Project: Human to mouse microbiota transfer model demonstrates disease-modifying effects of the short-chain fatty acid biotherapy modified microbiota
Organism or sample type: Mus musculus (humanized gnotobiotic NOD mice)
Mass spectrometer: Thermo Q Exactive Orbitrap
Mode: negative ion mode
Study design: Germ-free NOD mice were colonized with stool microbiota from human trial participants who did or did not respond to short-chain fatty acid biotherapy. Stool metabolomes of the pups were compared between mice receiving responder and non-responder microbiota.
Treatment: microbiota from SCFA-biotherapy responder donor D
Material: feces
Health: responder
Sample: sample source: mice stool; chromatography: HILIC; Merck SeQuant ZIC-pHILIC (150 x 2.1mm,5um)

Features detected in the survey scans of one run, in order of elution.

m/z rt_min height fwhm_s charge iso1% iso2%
134.8946 21.58 3.2e5 37 - - -
116.9285 21.68 1.1e6 43 - - -
194.9057 21.72 4.5e5 40 - - -
96.9697 21.85 5.3e5 36 - - -
256.8903 21.87 2.9e5 76 - - -
112.9373 21.88 1.1e6 11 - - -
222.9149 21.90 5.3e5 181 - - -
335.1574 22.14 4.7e5 15 1 16 -
451.3285 22.15 6.6e5 21 1 30 5
285.0379 22.15 3.5e5 20 - - -
273.1568 22.15 3.1e5 12 1 15 -
513.3288 22.17 2.7e5 23 - - -
185.0906 22.18 7.1e5 15 - - -
219.0661 22.20 1.2e6 16 1 7 -
371.2184 22.21 6.8e5 19 1 22 -
203.0887 22.21 4.4e5 17 1 19 15
229.0804 22.21 4.1e5 16 - - -
313.1856 22.21 3.3e5 13 1 18 -
347.1611 22.21 2.7e5 11 1 17 -
487.3053 22.23 9.5e5 24 1 28 40
713.4735 22.23 3.4e5 19 1 38 -
96.9696 22.25 7.5e5 47 - - -
330.9799 22.68 4.0e5 12 1 11 9
164.9863 22.68 2.6e5 12 2 10 -
487.3053 23.34 2.7e5 33 1 27 -
172.9579 23.35 5.3e5 293 - - -
335.0259 23.40 2.7e5 32 1 12 -
514.3243 23.42 3.6e5 36 1 35 7
257.0866 23.43 3.2e5 24 - - -
451.3285 23.45 3.0e5 24 - - -
408.1738 23.46 3.0e5 20 1 18 10
195.0861 23.48 1.5e6 24 1 7 -
229.0617 23.48 1.2e6 23 1 8 -
347.2157 23.48 7.4e5 15 1 13 -
369.1985 23.48 6.5e5 16 - - -
183.1125 23.48 4.4e5 22 - - -
295.0331 23.48 3.4e5 27 - - -
156.0777 23.48 3.2e5 19 - - -
385.1627 23.48 3.1e5 17 1 16 -
173.0887 23.48 2.9e5 20 - - -
96.9600 23.49 7.4e5 184 - - -
213.0844 23.49 3.6e5 23 1 16 16
178.0595 23.49 2.9e5 24 - - -
173.0919 23.49 2.7e5 18 - - -
174.1010 23.53 4.1e5 20 - - -
106.0410 24.52 2.6e5 120 - - -
148.9618 25.80 3.5e5 221 - - -
190.9186 26.22 3.6e5 214 - - -
156.9431 26.40 1.7e6 294 - - -
134.9612 26.56 5.0e5 420 - - -
164.9393 26.56 3.7e5 214 - - -
256.8904 26.69 4.1e5 204 - - -
262.9073 26.96 2.8e5 202 - - -
222.9148 26.98 6.7e5 208 - - -
146.9659 27.07 1.5e6 6 - - -
167.9316 27.07 8.5e5 6 - - -
169.9287 27.07 2.8e5 6 - - -
114.0195 27.11 2.6e5 24 - - -
293.1758 27.12 2.4e6 11 1 19 3
96.9697 27.12 1.9e6 10 - - -
98.9667 27.12 6.8e5 10 - - -
236.1052 27.14 7.0e5 11 1 14 5
286.9117 27.14 3.8e5 7 - - -
235.9534 27.15 1.8e6 9 - - -
208.9345 27.15 1.3e6 8 - - -
98.0246 27.15 6.3e5 15 - - -
313.9308 27.15 5.9e5 8 1 15 11
113.0356 27.15 5.6e5 13 - - -
111.0199 27.15 5.3e5 10 - - -
210.9314 27.15 5.0e5 8 - - -
99.0199 27.15 4.8e5 14 - - -
166.9836 27.15 4.5e5 11 - - -
232.9245 27.15 3.7e5 8 - - -
137.0355 27.15 3.5e5 16 - - -
171.1389 27.15 3.1e5 10 - - -
96.0090 27.15 2.7e5 24 - - -
334.8965 27.17 1.2e6 5 1 14 51
258.9161 27.17 1.1e6 6 - - -
125.0355 27.17 5.1e5 15 1 8 -
107.0250 27.17 4.1e5 12 - - -
121.0294 27.17 3.8e5 32 - - -
92.0253 27.17 3.7e5 18 - - -
351.9258 27.17 3.5e5 9 1 18 -
134.9730 27.17 3.3e5 8 - - -
102.0559 27.17 2.8e5 12 - - -
257.9191 27.17 2.6e5 5 - - -
172.9578 27.18 1.8e6 10 - - -
95.9801 27.18 1.6e6 10 - - -
109.0406 27.18 1.0e6 19 - - -
136.0515 27.18 7.8e5 17 - - -
122.0359 27.18 7.6e5 15 1 6 -
254.8819 27.18 6.9e5 6 - - -
252.8840 27.18 6.5e5 6 - - -
154.9472 27.18 5.6e5 10 - - -
108.0202 27.18 3.7e5 14 - - -
140.0465 27.18 3.1e5 14 - - -
127.0512 27.18 3.0e5 18 - - -
152.0465 27.18 2.9e5 12 - - -
91.0300 27.18 2.7e5 7 - - -
276.9315 27.20 3.9e5 8 - - -
